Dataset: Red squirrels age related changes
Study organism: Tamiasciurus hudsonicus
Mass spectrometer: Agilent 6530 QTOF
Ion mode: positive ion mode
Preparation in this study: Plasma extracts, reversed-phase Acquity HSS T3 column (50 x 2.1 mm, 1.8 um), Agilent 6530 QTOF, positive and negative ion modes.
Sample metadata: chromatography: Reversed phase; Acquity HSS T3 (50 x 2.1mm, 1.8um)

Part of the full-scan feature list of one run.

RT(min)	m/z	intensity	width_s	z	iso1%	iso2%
9.24	507.235	4.2e3	5	3	74	-
9.31	743.394	1.9e4	4	1	42	13
9.31	372.201	1.5e4	5	2	39	-
9.31	643.331	9.3e3	4	2	64	-
9.31	391.172	5.3e3	4	2	29	-
9.32	512.902	2.2e4	5	3	81	-
9.32	525.551	1.4e4	4	3	76	-
9.32	394.415	6.2e3	5	2	45	-
9.32	394.664	5.0e3	5	2	28	-
9.32	765.375	4.7e3	3	1	44	-
9.32	530.539	4.6e3	5	3	140	-
9.32	787.820	3.8e3	5	2	76	-
9.33	513.900	3.5e3	5	-	-	-
9.39	689.335	6.3e3	4	1	37	14
9.41	712.404	8.1e3	4	2	80	-
9.42	483.924	6.1e3	5	3	70	-
9.49	495.243	4.0e3	4	1	24	-
9.49	463.238	3.7e3	3	-	-	-
9.50	578.545	1.3e4	4	2	39	-
9.50	578.295	1.1e4	5	2	81	-
9.50	481.760	6.8e3	4	-	-	-
9.50	463.036	4.2e3	5	-	-	-
9.51	221.079	8.4e3	5	-	-	-
9.51	462.837	3.1e3	5	-	-	-
9.52	181.086	5.6e3	5	1	15	-
9.53	181.084	4.8e3	7	1	18	-
9.57	481.261	1.8e4	8	1	20	4
9.57	459.281	4.4e3	4	1	20	-
9.58	476.305	5.8e3	5	1	26	-
9.59	372.160	1.4e4	5	1	23	35
9.62	308.051	6.2e3	4	1	18	43
9.63	496.551	5.2e3	4	3	80	-
9.63	501.871	4.8e3	6	3	75	-
9.63	489.223	3.9e3	4	3	66	-
9.63	744.322	3.8e3	4	2	63	-
9.66	763.216	4.8e3	6	3	72	-
9.66	763.048	4.1e3	5	3	114	-
9.66	915.656	3.2e3	6	-	-	-
9.68	450.242	4.1e3	5	3	73	-
9.70	404.240	4.1e3	4	2	41	-
9.73	444.282	6.0e3	5	1	27	-
9.74	460.735	8.8e3	5	2	51	-
9.74	204.105	4.3e3	6	-	-	-
9.77	873.874	5.0e3	4	2	77	-
9.86	352.211	5.8e3	5	3	60	-
9.87	518.769	7.5e3	5	2	82	-
9.88	519.020	8.6e3	5	2	37	-
9.89	662.295	3.9e3	5	2	79	-
9.94	498.725	1.0e4	5	2	52	-
9.95	514.027	1.1e4	5	2	34	-
9.95	554.284	7.6e3	4	2	60	-
9.96	513.776	9.5e3	5	2	86	-
9.96	684.702	3.4e3	5	3	124	-
9.98	286.202	1.3e4	5	1	18	3
9.98	471.738	1.3e4	5	2	53	-
9.98	567.774	7.2e3	5	-	-	-
9.98	567.524	5.3e3	4	2	88	-
10.04	211.131	9.1e3	5	1	12	-
10.04	510.768	5.7e3	4	2	47	-
10.06	651.004	6.5e3	5	3	108	-
10.07	199.127	6.3e3	5	-	-	-
10.09	808.834	5.3e3	5	2	79	-
10.10	239.092	2.0e4	5	1	14	-
10.10	279.085	1.8e4	5	1	14	-
10.10	760.391	5.5e3	5	1	45	16
10.10	721.985	3.4e3	4	3	100	-
10.14	488.320	7.6e3	5	1	31	-
10.14	417.205	1.9e4	5	3	63	-
10.14	362.675	1.1e4	5	2	45	-
10.14	244.664	8.0e3	5	2	32	-
10.14	313.406	7.0e3	5	-	-	-
10.14	422.194	6.7e3	5	-	-	-
10.14	628.311	5.6e3	4	2	71	-
10.14	462.733	5.0e3	5	2	60	-
10.14	353.671	4.8e3	4	2	52	-
10.14	625.303	4.6e3	5	2	86	-
10.14	632.786	3.6e3	5	-	-	-
10.15	422.528	1.1e4	5	3	54	-
10.15	412.542	6.0e3	6	3	71	-
10.15	406.202	5.5e3	3	-	-	-
10.15	288.204	5.2e3	5	-	-	-
10.15	633.288	4.7e3	4	2	50	-
10.16	313.156	8.7e3	5	2	36	-
10.18	199.095	3.4e3	6	-	-	-
10.19	743.342	3.5e3	5	3	117	-
10.21	525.290	9.8e3	4	1	27	-
10.21	503.305	3.6e3	5	1	24	-
10.22	520.334	4.3e3	4	1	27	-
10.23	107.070	9.5e3	5	-	-	-
10.24	89.060	4.6e3	5	-	-	-
10.26	486.744	5.6e3	6	2	38	-
10.26	486.493	4.5e3	5	2	75	-
10.27	207.159	4.5e3	6	-	-	-
10.29	563.330	6.0e3	4	2	62	-
10.30	678.084	3.1e3	5	2	59	-
10.31	453.238	1.9e4	5	2	36	-
10.32	205.084	9.1e3	5	1	11	-
10.32	165.092	3.2e3	5	-	-	-
10.36	217.048	4.0e3	6	1	19	-
10.39	229.142	2.0e4	5	1	13	-
